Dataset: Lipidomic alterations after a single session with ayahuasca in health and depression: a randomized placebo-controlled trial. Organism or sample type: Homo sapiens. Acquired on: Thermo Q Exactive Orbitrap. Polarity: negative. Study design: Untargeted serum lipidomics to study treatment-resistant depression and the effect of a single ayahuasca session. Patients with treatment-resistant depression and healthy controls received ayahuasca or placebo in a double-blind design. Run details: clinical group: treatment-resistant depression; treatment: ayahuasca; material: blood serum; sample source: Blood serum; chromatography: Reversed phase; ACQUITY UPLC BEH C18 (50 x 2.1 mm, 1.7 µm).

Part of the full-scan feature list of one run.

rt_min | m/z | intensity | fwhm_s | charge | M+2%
10.76 | 151.0399 | 2.8e5 | 8 | - | -
10.76 | 598.9382 | 2.7e5 | 8 | - | -
10.76 | 275.0263 | 2.5e5 | 25 | - | -
10.76 | 561.3262 | 2.2e5 | 11 | - | -
10.76 | 676.2921 | 2.1e5 | 4 | - | -
10.77 | 516.9352 | 4.3e5 | 50 | - | -
10.77 | 873.3028 | 4.0e5 | 11 | - | -
10.77 | 228.0454 | 3.2e5 | 7 | - | -
10.77 | 510.9182 | 2.8e5 | 23 | - | -
10.77 | 229.1080 | 2.7e5 | 6 | - | -
10.77 | 330.9472 | 2.4e5 | 13 | - | -
10.78 | 418.9675 | 4.0e5 | 21 | - | -
10.78 | 372.8862 | 3.2e5 | 46 | - | -
10.78 | 437.0255 | 2.6e5 | 45 | - | -
10.78 | 127.9965 | 2.5e5 | 9 | - | -
10.78 | 203.0297 | 2.1e5 | 5 | - | -
10.78 | 118.9182 | 1.9e5 | 7 | - | -
10.79 | 297.0080 | 3.7e5 | 55 | - | -
10.79 | 419.2284 | 2.9e5 | 21 | - | -
10.79 | 217.0881 | 2.6e5 | 38 | - | -
10.79 | 141.0617 | 2.6e5 | 69 | - | -
10.81 | 563.2754 | 3.2e5 | 8 | - | -
10.81 | 401.9992 | 2.9e5 | 10 | - | -
10.81 | 397.9313 | 2.2e5 | 6 | - | -
10.81 | 225.1130 | 1.8e5 | 5 | - | -
10.82 | 874.3036 | 2.7e5 | 13 | - | -
10.82 | 491.2463 | 2.6e5 | 11 | - | -
10.82 | 500.9163 | 2.5e5 | 12 | - | -
10.82 | 224.9928 | 2.3e5 | 9 | - | -
10.82 | 385.1878 | 2.2e5 | 6 | - | -
10.82 | 252.9787 | 2.2e5 | 8 | - | -
10.83 | 464.0158 | 3.4e5 | 60 | - | -
10.83 | 259.1188 | 2.9e5 | 5 | - | -
10.84 | 416.9758 | 4.4e5 | 54 | - | -
10.84 | 300.0809 | 3.1e5 | 16 | - | -
10.84 | 759.3478 | 2.6e5 | 4 | - | -
10.85 | 302.9990 | 3.4e5 | 110 | - | -
10.85 | 389.0766 | 3.2e5 | 21 | - | -
10.85 | 473.2804 | 3.0e5 | 13 | - | -
10.85 | 328.9589 | 2.8e5 | 23 | - | -
10.85 | 745.7073 | 2.8e5 | 4 | - | -
10.85 | 173.0818 | 2.3e5 | 15 | - | -
10.85 | 674.9238 | 2.1e5 | 9 | - | -
10.87 | 354.9257 | 2.8e5 | 6 | - | -
10.87 | 407.2825 | 2.2e5 | 8 | - | -
10.88 | 605.4621 | 4.3e5 | 6 | - | -
10.88 | 334.9928 | 3.2e5 | 46 | - | -
10.88 | 760.4052 | 2.3e5 | 6 | - | -
10.88 | 216.9180 | 2.3e5 | 8 | - | -
10.89 | 202.9969 | 2.9e5 | 14 | - | -
10.89 | 655.5072 | 2.3e5 | 3 | - | -
10.89 | 341.2333 | 2.2e5 | 9 | - | -
10.89 | 378.9850 | 1.9e5 | 8 | - | -
10.89 | 353.3421 | 1.8e5 | 4 | - | -
10.90 | 494.5023 | 3.4e5 | 8 | - | -
10.90 | 380.0328 | 2.7e5 | 21 | - | -
10.90 | 803.7493 | 2.7e5 | 6 | - | -
10.90 | 351.2517 | 2.5e5 | 9 | - | -
10.91 | 748.7263 | 2.5e5 | 8 | - | -
10.91 | 255.1237 | 2.5e5 | 5 | - | -
10.91 | 301.0778 | 2.2e5 | 6 | - | -
10.91 | 375.2388 | 2.1e5 | 5 | - | -
10.92 | 457.2450 | 2.4e5 | 11 | - | -
10.92 | 140.9722 | 2.4e5 | 42 | - | -
10.92 | 275.0261 | 2.3e5 | 8 | - | -
10.92 | 104.3034 | 2.0e5 | 7 | - | -
10.94 | 491.2469 | 2.6e5 | 4 | - | -
10.94 | 387.1662 | 2.2e5 | 8 | - | -
10.94 | 239.1285 | 2.0e5 | 5 | - | -
10.95 | 529.4625 | 4.4e5 | 5 | - | -
10.95 | 298.2469 | 2.8e5 | 12 | - | -
10.95 | 373.2229 | 2.4e5 | 6 | - | -
10.96 | 689.6812 | 2.7e5 | 5 | - | -
10.96 | 621.0020 | 2.5e5 | 6 | - | -
10.96 | 285.2708 | 2.4e5 | 14 | - | -
10.97 | 759.4031 | 3.7e5 | 9 | - | -
10.97 | 183.1026 | 2.6e5 | 20 | - | -
10.97 | 440.9498 | 1.9e5 | 4 | - | -
10.98 | 747.7231 | 4.7e5 | 10 | - | -
10.98 | 141.0111 | 4.2e5 | 17 | - | -
10.98 | 925.8106 | 4.1e5 | 6 | 1 | -
10.98 | 791.7496 | 3.5e5 | 8 | - | -
10.98 | 549.3651 | 3.2e5 | 16 | - | -
10.98 | 487.2902 | 3.1e5 | 26 | - | -
10.98 | 217.0879 | 2.6e5 | 17 | - | -
10.98 | 405.2668 | 2.2e5 | 6 | - | -
10.98 | 779.6236 | 1.8e5 | 6 | - | -
11.00 | 952.8273 | 2.8e5 | 6 | - | -
11.01 | 437.4365 | 4.6e5 | 16 | - | -
11.02 | 709.6100 | 4.0e5 | 4 | - | -
11.02 | 979.6057 | 3.3e5 | 5 | - | -
11.02 | 656.5545 | 3.3e5 | 5 | - | -
11.02 | 209.9689 | 2.1e5 | 5 | - | -
11.03 | 889.5122 | 3.7e5 | 7 | - | -
11.03 | 787.7556 | 3.4e5 | 7 | - | -
11.03 | 789.7697 | 3.2e5 | 11 | - | -
11.03 | 475.2549 | 2.5e5 | 6 | - | -
11.03 | 211.1339 | 2.4e5 | 9 | - | -
11.03 | 327.1449 | 2.3e5 | 6 | - | -
11.03 | 395.3894 | 2.1e5 | 8 | - | -
11.04 | 203.9826 | 3.5e5 | 83 | - | -
11.04 | 668.6032 | 3.1e5 | 5 | - | -
11.04 | 447.2711 | 2.7e5 | 5 | - | -
11.05 | 877.5301 | 2.7e5 | 11 | - | -
11.05 | 301.0776 | 2.5e5 | 4 | - | -
11.07 | 417.3224 | 2.9e5 | 16 | - | -
11.07 | 517.3015 | 2.6e5 | 4 | - | -
11.07 | 931.5137 | 2.5e5 | 10 | - | -
11.07 | 854.5350 | 2.2e5 | 6 | - | -
11.08 | 603.2510 | 2.8e5 | 23 | - | -
11.08 | 375.2389 | 2.3e5 | 4 | - | -
11.08 | 333.1919 | 2.1e5 | 6 | - | -
11.09 | 772.5280 | 3.4e5 | 7 | - | -
11.09 | 198.9756 | 2.3e5 | 8 | - | -
11.10 | 150.0018 | 2.0e5 | 4 | - | -
11.11 | 287.1137 | 2.5e5 | 7 | - | -
11.11 | 303.1449 | 2.4e5 | 9 | - | -
11.11 | 408.1907 | 2.1e5 | 5 | - | -
11.13 | 714.5080 | 4.2e5 | 11 | - | -
11.13 | 1003.5526 | 3.8e5 | 19 | 1 | -
11.13 | 953.5531 | 3.3e5 | 15 | - | -
11.13 | 287.1502 | 3.1e5 | 7 | - | -
11.14 | 285.1346 | 2.6e5 | 13 | - | -
11.14 | 334.9929 | 2.2e5 | 5 | - | -
11.15 | 229.1443 | 3.1e5 | 7 | - | -
11.15 | 135.0451 | 2.3e5 | 4 | - | -
11.15 | 200.1737 | 1.8e5 | 5 | - | -
11.16 | 1042.5291 | 3.5e5 | 16 | - | -
11.16 | 831.8176 | 2.9e5 | 4 | - | -
11.16 | 239.1286 | 2.8e5 | 10 | - | -
11.16 | 549.5257 | 2.8e5 | 9 | - | -
11.16 | 879.5295 | 2.2e5 | 8 | - | -
11.17 | 303.1813 | 3.1e5 | 6 | - | -
11.17 | 951.5625 | 3.0e5 | 9 | - | -
11.17 | 306.0265 | 2.7e5 | 23 | - | -
11.18 | 925.5767 | 4.0e5 | 12 | 1 | -
11.18 | 280.9788 | 3.3e5 | 80 | - | -
11.18 | 245.1394 | 2.7e5 | 9 | - | -
11.18 | 432.9504 | 2.4e5 | 4 | - | -
11.18 | 401.2547 | 2.1e5 | 8 | - | -
11.20 | 417.2495 | 3.1e5 | 28 | - | -
11.20 | 213.0155 | 2.9e5 | 11 | - | -
11.20 | 425.3277 | 2.2e5 | 6 | - | -
11.20 | 216.9172 | 2.2e5 | 20 | - | -
11.21 | 954.5556 | 3.1e5 | 16 | - | -
11.21 | 358.9617 | 2.8e5 | 18 | - | -
11.22 | 1005.5554 | 2.6e5 | 12 | - | -
11.22 | 1026.5950 | 2.5e5 | 6 | - | -
11.22 | 982.5609 | 2.3e5 | 9 | - | -
11.23 | 782.5918 | 4.3e5 | 19 | - | -
11.23 | 802.8101 | 4.0e5 | 8 | - | -
11.23 | 362.9818 | 3.7e5 | 104 | - | -
11.23 | 369.1915 | 2.2e5 | 6 | - | -
11.23 | 127.0399 | 2.1e5 | 8 | - | -
11.25 | 881.6214 | 3.6e5 | 14 | 1 | -
11.25 | 621.0010 | 3.4e5 | 11 | - | -
11.25 | 377.9669 | 2.9e5 | 7 | - | -
11.25 | 285.1710 | 2.4e5 | 10 | - | -
11.25 | 194.9886 | 2.4e5 | 35 | - | -
11.26 | 479.4833 | 4.1e5 | 18 | - | -
11.26 | 747.5820 | 3.9e5 | 16 | - | -
11.26 | 457.9989 | 3.8e5 | 64 | - | -
11.26 | 418.9675 | 2.7e5 | 10 | - | -
11.26 | 899.6147 | 2.5e5 | 6 | - | -
11.26 | 473.2391 | 2.4e5 | 4 | - | -
11.26 | 341.2230 | 2.2e5 | 9 | - | -
11.27 | 871.5924 | 4.1e5 | 10 | - | -
11.27 | 963.5519 | 4.0e5 | 16 | - | -
11.27 | 962.5537 | 3.6e5 | 10 | - | -
11.27 | 897.6401 | 2.8e5 | 9 | - | -
11.27 | 405.2130 | 2.6e5 | 11 | - | -
11.27 | 301.2021 | 2.5e5 | 14 | - | -
11.27 | 355.1761 | 2.5e5 | 6 | - | -
11.27 | 428.5805 | 2.4e5 | 9 | - | -
11.27 | 140.9723 | 2.1e5 | 10 | - | -
11.28 | 257.0519 | 2.8e5 | 29 | - | -
11.28 | 198.9753 | 2.5e5 | 9 | - | -
11.28 | 287.0447 | 2.4e5 | 29 | - | -
11.28 | 419.2398 | 2.4e5 | 6 | - | -
11.29 | 323.2206 | 4.4e5 | 90 | - | -
11.29 | 800.5564 | 3.8e5 | 16 | - | -
11.29 | 898.6116 | 2.8e5 | 4 | - | -
11.29 | 873.5839 | 2.5e5 | 5 | - | -
11.29 | 321.1556 | 2.1e5 | 14 | - | -
11.29 | 409.3318 | 2.1e5 | 14 | - | -
11.30 | 469.0291 | 4.3e5 | 60 | - | -
11.30 | 749.5316 | 4.3e5 | 13 | - | -
11.30 | 849.6314 | 4.1e5 | 19 | 1 | -
11.30 | 842.5919 | 3.7e5 | 14 | - | -
11.30 | 905.5838 | 3.4e5 | 12 | - | -
11.30 | 804.5163 | 2.8e5 | 10 | - | -
11.30 | 977.9216 | 2.5e5 | 19 | - | -
11.30 | 389.2906 | 2.1e5 | 5 | - | -
11.32 | 173.0042 | 3.0e5 | 43 | - | -
11.32 | 317.1241 | 1.9e5 | 4 | - | -
11.32 | 445.2084 | 1.8e5 | 3 | - | -
11.32 | 203.9905 | 1.7e5 | 8 | - | -
11.33 | 799.5534 | 4.7e5 | 26 | - | -
11.33 | 358.9618 | 3.0e5 | 30 | - | -
11.33 | 173.0818 | 2.8e5 | 21 | - | -
11.33 | 297.0079 | 2.4e5 | 5 | - | -
11.34 | 441.0181 | 2.6e5 | 6 | - | -
11.34 | 261.1344 | 2.4e5 | 13 | - | -
11.34 | 245.1395 | 2.0e5 | 6 | - | -
11.34 | 361.0423 | 2.0e5 | 6 | - | -
11.35 | 980.6052 | 4.6e5 | 15 | - | -
11.35 | 979.6034 | 4.4e5 | 14 | - | -
11.36 | 627.0180 | 2.9e5 | 23 | - | -
11.36 | 217.0880 | 1.9e5 | 19 | - | -
11.38 | 141.0111 | 3.9e5 | 14 | - | -
11.38 | 621.0011 | 3.2e5 | 42 | - | -
11.38 | 406.2886 | 2.9e5 | 8 | - | -
11.38 | 593.2765 | 2.4e5 | 16 | - | -
11.38 | 209.0671 | 2.2e5 | 6 | - | -
11.38 | 283.2282 | 1.7e5 | 5 | - | -
11.39 | 447.2712 | 3.3e5 | 31 | - | -
11.40 | 465.9868 | 3.3e5 | 27 | - | -
11.40 | 192.1393 | 2.2e5 | 9 | - | -
11.42 | 806.6185 | 4.3e5 | 26 | 1 | -
11.42 | 299.2227 | 2.6e5 | 31 | - | -
11.42 | 178.9781 | 1.9e5 | 6 | - | -
11.44 | 447.2235 | 3.1e5 | 14 | - | -
11.44 | 216.9178 | 2.0e5 | 6 | - | -
11.45 | 521.5298 | 4.0e5 | 14 | - | -
11.45 | 885.9004 | 2.9e5 | 9 | - | -
11.45 | 445.2082 | 2.8e5 | 7 | - | -
11.45 | 886.9034 | 2.7e5 | 8 | - | -
11.45 | 297.0079 | 2.3e5 | 9 | - | -
11.45 | 485.3077 | 2.2e5 | 5 | - | -
11.45 | 519.2402 | 2.2e5 | 8 | - | -
11.45 | 144.1110 | 1.9e5 | 6 | - | -
11.46 | 203.9999 | 2.9e5 | 31 | - | -
11.46 | 520.9706 | 2.8e5 | 13 | - | -
11.46 | 432.9505 | 2.7e5 | 11 | - | -
11.46 | 159.9788 | 2.6e5 | 10 | - | -
11.46 | 133.9917 | 2.4e5 | 14 | - | -
11.46 | 273.0982 | 1.9e5 | 6 | - | -
11.47 | 276.9587 | 3.4e5 | 118 | - | -
11.47 | 383.1433 | 3.0e5 | 16 | - | -
11.47 | 377.0581 | 2.3e5 | 10 | - | -
11.47 | 418.2153 | 2.2e5 | 8 | - | -
11.47 | 369.1919 | 2.1e5 | 10 | - | -
11.48 | 301.0105 | 2.6e5 | 15 | - | -
11.48 | 848.6534 | 2.4e5 | 13 | - | -
11.48 | 406.2887 | 2.1e5 | 4 | - | -
11.48 | 355.1762 | 2.0e5 | 6 | - | -
11.50 | 170.9112 | 2.3e5 | 7 | - | -
11.50 | 448.9964 | 1.9e5 | 8 | - | -
11.50 | 347.2075 | 1.8e5 | 8 | - | -
11.51 | 670.5739 | 4.0e5 | 7 | - | -
11.51 | 141.0226 | 3.3e5 | 18 | - | -
11.51 | 464.0155 | 2.8e5 | 16 | - | -
11.51 | 700.6174 | 2.6e5 | 13 | - | -
11.51 | 213.0768 | 2.6e5 | 6 | - | -
11.51 | 198.9755 | 2.2e5 | 11 | - | -
11.51 | 423.4208 | 2.2e5 | 12 | - | -
11.51 | 197.0819 | 2.0e5 | 5 | - | -
11.51 | 193.9620 | 1.9e5 | 7 | - | -
11.52 | 531.2830 | 3.7e5 | 109 | - | -
11.52 | 517.3013 | 3.3e5 | 15 | - | -
11.52 | 125.0431 | 3.0e5 | 11 | - | -
11.52 | 577.5926 | 2.9e5 | 14 | - | -
11.52 | 351.2519 | 2.9e5 | 33 | - | -
11.52 | 661.5494 | 2.1e5 | 5 | - | -
11.52 | 320.1097 | 1.7e5 | 6 | - | -
11.52 | 233.1030 | 1.7e5 | 5 | - | -
11.53 | 847.6522 | 4.0e5 | 17 | - | -
11.53 | 422.3019 | 3.4e5 | 81 | - | -
11.53 | 396.1462 | 3.0e5 | 14 | - | -
11.53 | 591.3184 | 2.6e5 | 20 | - | -
11.53 | 410.1624 | 2.5e5 | 13 | - | -
11.53 | 434.9320 | 1.9e5 | 5 | - | -
11.53 | 131.0713 | 1.9e5 | 9 | - | -
11.53 | 563.5765 | 1.8e5 | 4 | - | -
11.54 | 365.2364 | 2.8e5 | 14 | - | -
11.54 | 108.9965 | 2.3e5 | 11 | - | -
11.54 | 443.0454 | 1.9e5 | 12 | - | -
11.55 | 591.6081 | 2.2e5 | 10 | - | -
11.55 | 208.0154 | 1.9e5 | 5 | - | -
11.57 | 340.2937 | 2.9e5 | 9 | - | -
11.57 | 389.2900 | 2.5e5 | 9 | - | -
11.57 | 255.0875 | 2.5e5 | 8 | - | -
11.57 | 343.1398 | 2.4e5 | 6 | - | -
11.57 | 195.1026 | 2.4e5 | 11 | - | -
11.57 | 469.1576 | 2.2e5 | 21 | - | -
11.58 | 452.2936 | 2.4e5 | 6 | - | -
11.58 | 377.9665 | 2.2e5 | 7 | - | -
11.58 | 459.2238 | 2.1e5 | 7 | - | -
11.59 | 745.7806 | 4.0e5 | 9 | - | -
11.59 | 283.2280 | 2.9e5 | 7 | - | -
11.59 | 424.3875 | 2.5e5 | 6 | - | -
11.59 | 341.2227 | 2.5e5 | 19 | - | -
11.59 | 141.0534 | 2.0e5 | 12 | - | -
11.60 | 501.3069 | 2.3e5 | 6 | - | -
11.60 | 377.1817 | 2.2e5 | 6 | - | -
11.60 | 491.2483 | 2.2e5 | 11 | - | -
11.60 | 314.1686 | 2.0e5 | 8 | - | -
11.60 | 264.1605 | 1.9e5 | 5 | - | -
11.60 | 295.1529 | 1.7e5 | 8 | - | -
11.61 | 211.0976 | 2.6e5 | 19 | - | -
11.61 | 495.2250 | 2.5e5 | 4 | - | -
11.61 | 337.2052 | 2.4e5 | 5 | - | -
11.61 | 295.0955 | 2.4e5 | 6 | - | -
11.61 | 198.1135 | 2.2e5 | 12 | - | -
11.61 | 243.0873 | 2.1e5 | 6 | - | -
11.61 | 394.2703 | 2.1e5 | 13 | - | -
11.61 | 361.1506 | 1.6e5 | 8 | - | -
11.62 | 214.1531 | 2.3e5 | 4 | - | -
11.62 | 349.1424 | 2.3e5 | 4 | - | -
11.62 | 437.1948 | 1.7e5 | 6 | - | -
11.64 | 759.7958 | 4.1e5 | 8 | - | -
11.64 | 575.3431 | 2.1e5 | 6 | - | -
11.64 | 244.9975 | 2.0e5 | 3 | - | -
11.65 | 394.9771 | 2.2e5 | 6 | - | -
11.65 | 149.0607 | 2.2e5 | 8 | - | -
11.66 | 371.2436 | 2.3e5 | 14 | - | -
11.66 | 245.1758 | 1.7e5 | 4 | - | -
11.67 | 501.2706 | 2.6e5 | 18 | - | -
11.67 | 297.1346 | 2.4e5 | 17 | - | -
11.67 | 273.0982 | 2.4e5 | 11 | - | -
11.67 | 369.2645 | 2.1e5 | 4 | - | -
11.67 | 391.3058 | 1.8e5 | 8 | - | -
11.68 | 489.2704 | 3.9e5 | 90 | - | -
11.68 | 475.2907 | 2.5e5 | 11 | - | -
11.68 | 413.2543 | 2.1e5 | 6 | - | -
11.68 | 145.0869 | 2.0e5 | 11 | - | -
11.68 | 317.1241 | 1.9e5 | 3 | - | -
11.70 | 168.9141 | 3.9e5 | 81 | - | -
11.70 | 561.3266 | 3.3e5 | 62 | - | -
11.70 | 491.2859 | 3.2e5 | 10 | - | -
11.70 | 801.8420 | 2.9e5 | 8 | - | -
11.70 | 178.9782 | 2.2e5 | 9 | - | -
11.70 | 297.2071 | 2.1e5 | 8 | - | -
11.70 | 1164.8958 | 2.1e5 | 6 | - | -
11.70 | 170.9111 | 1.9e5 | 4 | - | -
11.70 | 353.1985 | 1.9e5 | 5 | - | -
11.71 | 217.0137 | 4.2e5 | 6 | - | -
11.71 | 509.3529 | 2.7e5 | 13 | - | -
11.71 | 418.2153 | 2.6e5 | 20 | - | -
11.71 | 343.2488 | 2.5e5 | 6 | - | -
11.72 | 245.1394 | 3.3e5 | 97 | - | -
11.72 | 178.1237 | 3.2e5 | 84 | - | -
11.72 | 307.0954 | 2.9e5 | 24 | - | -
11.72 | 197.0821 | 2.7e5 | 7 | - | -
11.72 | 343.1397 | 2.5e5 | 17 | - | -
11.72 | 387.2754 | 2.4e5 | 18 | - | -
11.72 | 425.3636 | 2.3e5 | 6 | - | -
11.72 | 247.1184 | 1.7e5 | 6 | - | -
11.73 | 373.2231 | 3.7e5 | 96 | - | -
11.73 | 389.2900 | 2.4e5 | 10 | - | -
11.73 | 329.1969 | 2.2e5 | 9 | - | -
11.73 | 365.2359 | 2.1e5 | 6 | - | -
11.73 | 455.2649 | 2.0e5 | 5 | - | -
11.73 | 355.1524 | 1.8e5 | 6 | - | -
11.74 | 200.1737 | 3.8e5 | 108 | - | -
11.74 | 267.2329 | 2.6e5 | 7 | - | -
11.74 | 335.1266 | 2.6e5 | 51 | - | -
11.74 | 475.1746 | 2.6e5 | 45 | - | -
11.74 | 172.1061 | 2.0e5 | 7 | - | -
11.76 | 447.2235 | 3.3e5 | 48 | - | -
11.76 | 447.2713 | 2.9e5 | 9 | - | -
11.76 | 791.5424 | 2.9e5 | 12 | - | -
11.76 | 670.5738 | 2.8e5 | 12 | - | -
11.76 | 195.1026 | 2.4e5 | 6 | - | -
11.76 | 353.1732 | 2.4e5 | 4 | - | -
11.76 | 433.2804 | 2.3e5 | 13 | - | -
11.76 | 355.1762 | 2.2e5 | 13 | - | -
11.76 | 214.1087 | 1.8e5 | 6 | - | -
11.77 | 338.2395 | 4.1e5 | 108 | - | -
11.77 | 229.1807 | 3.3e5 | 99 | - | -
11.77 | 445.2077 | 3.2e5 | 69 | - | -
11.77 | 487.2547 | 3.0e5 | 21 | - | -
11.77 | 320.1097 | 2.8e5 | 8 | - | -
11.77 | 829.8731 | 2.6e5 | 4 | - | -
11.78 | 285.1344 | 4.3e5 | 93 | - | -
11.78 | 325.2383 | 4.2e5 | 92 | - | -
11.78 | 503.2860 | 3.9e5 | 103 | - | -
11.78 | 367.2851 | 3.9e5 | 88 | - | -
11.78 | 155.1077 | 3.6e5 | 108 | - | -
11.78 | 531.3171 | 3.2e5 | 84 | - | -
11.78 | 125.0971 | 3.1e5 | 98 | - | -
11.78 | 391.2337 | 2.3e5 | 8 | - | -
11.79 | 379.1976 | 4.1e5 | 38 | - | -
11.79 | 217.0135 | 3.9e5 | 7 | - | -
11.79 | 321.1554 | 3.2e5 | 24 | - | -
11.79 | 383.1437 | 2.7e5 | 21 | - | -
11.79 | 141.0225 | 2.6e5 | 4 | - | -
11.79 | 383.3167 | 2.4e5 | 16 | - | -
11.79 | 231.1237 | 2.2e5 | 8 | - | -
11.79 | 337.2053 | 2.2e5 | 11 | - | -
11.80 | 419.2651 | 3.5e5 | 47 | - | -
11.80 | 125.9947 | 2.8e5 | 43 | - | -
11.80 | 282.2522 | 2.7e5 | 12 | - | -
11.80 | 371.2439 | 2.5e5 | 6 | - | -
11.80 | 369.1917 | 2.4e5 | 6 | - | -
11.80 | 353.2156 | 2.0e5 | 5 | - | -
11.80 | 141.0616 | 1.7e5 | 4 | - | -
11.81 | 327.2176 | 3.4e5 | 44 | - | -
11.81 | 198.1135 | 2.7e5 | 17 | - | -
11.81 | 457.9987 | 2.3e5 | 15 | - | -
